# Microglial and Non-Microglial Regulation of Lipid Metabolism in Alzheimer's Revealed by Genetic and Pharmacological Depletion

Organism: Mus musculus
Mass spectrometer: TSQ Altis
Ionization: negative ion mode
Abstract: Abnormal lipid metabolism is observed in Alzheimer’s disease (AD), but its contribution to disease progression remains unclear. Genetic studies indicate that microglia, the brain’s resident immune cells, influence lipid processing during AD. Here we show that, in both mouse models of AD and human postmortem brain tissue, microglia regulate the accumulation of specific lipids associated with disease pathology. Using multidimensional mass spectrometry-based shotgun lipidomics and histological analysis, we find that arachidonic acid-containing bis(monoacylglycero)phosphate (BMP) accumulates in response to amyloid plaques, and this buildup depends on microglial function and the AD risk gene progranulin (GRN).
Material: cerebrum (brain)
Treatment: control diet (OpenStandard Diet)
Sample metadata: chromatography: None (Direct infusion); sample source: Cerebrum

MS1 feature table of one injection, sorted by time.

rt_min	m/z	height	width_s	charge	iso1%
0.11	690.8	5.6e4	10	-	-
0.11	534.9	5.4e4	3	-	-
0.11	643.4	5.3e4	2	-	-
0.11	529.3	5.3e4	2	-	-
0.11	944.5	5.0e4	3	-	-
0.11	521.5	4.6e4	6	-	-
0.11	576.4	4.5e4	5	-	-
0.11	843.5	4.3e4	4	-	-
0.11	859.5	4.2e4	3	-	-
0.11	676.4	4.1e4	5	-	-
0.11	982.5	4.1e4	6	-	-
0.11	989.3	3.8e4	3	-	-
0.11	625.7	3.6e4	4	-	-
0.11	660.7	3.5e4	5	-	-
0.11	594.7	3.3e4	5	-	-
0.11	663.1	3.2e4	2	-	-
0.11	951.6	2.9e4	7	-	-
0.11	596.1	2.9e4	8	-	-
0.11	972.0	2.8e4	5	-	-
0.11	870.7	2.6e4	4	1	67
0.11	948.9	2.4e4	3	-	-
0.12	666.7	7.1e4	3	-	-
0.12	682.1	5.0e4	8	-	-
0.12	693.0	4.6e4	6	-	-
0.12	650.8	4.5e4	3	-	-
0.12	830.4	4.2e4	7	-	-
0.12	715.2	4.0e4	4	-	-
0.12	716.3	3.9e4	7	-	-
0.12	977.5	3.3e4	4	-	-
0.12	527.6	3.0e4	5	-	-
0.12	932.0	2.9e4	4	-	-
0.12	624.1	2.8e4	5	-	-
0.13	774.1	8.6e4	5	-	-
0.13	649.2	5.9e4	4	-	-
0.13	737.9	5.8e4	5	-	-
0.13	702.5	5.6e4	7	-	-
0.13	781.6	5.1e4	5	-	-
0.13	639.4	4.7e4	7	-	-
0.13	840.2	4.2e4	3	-	-
0.13	963.3	3.8e4	4	-	-
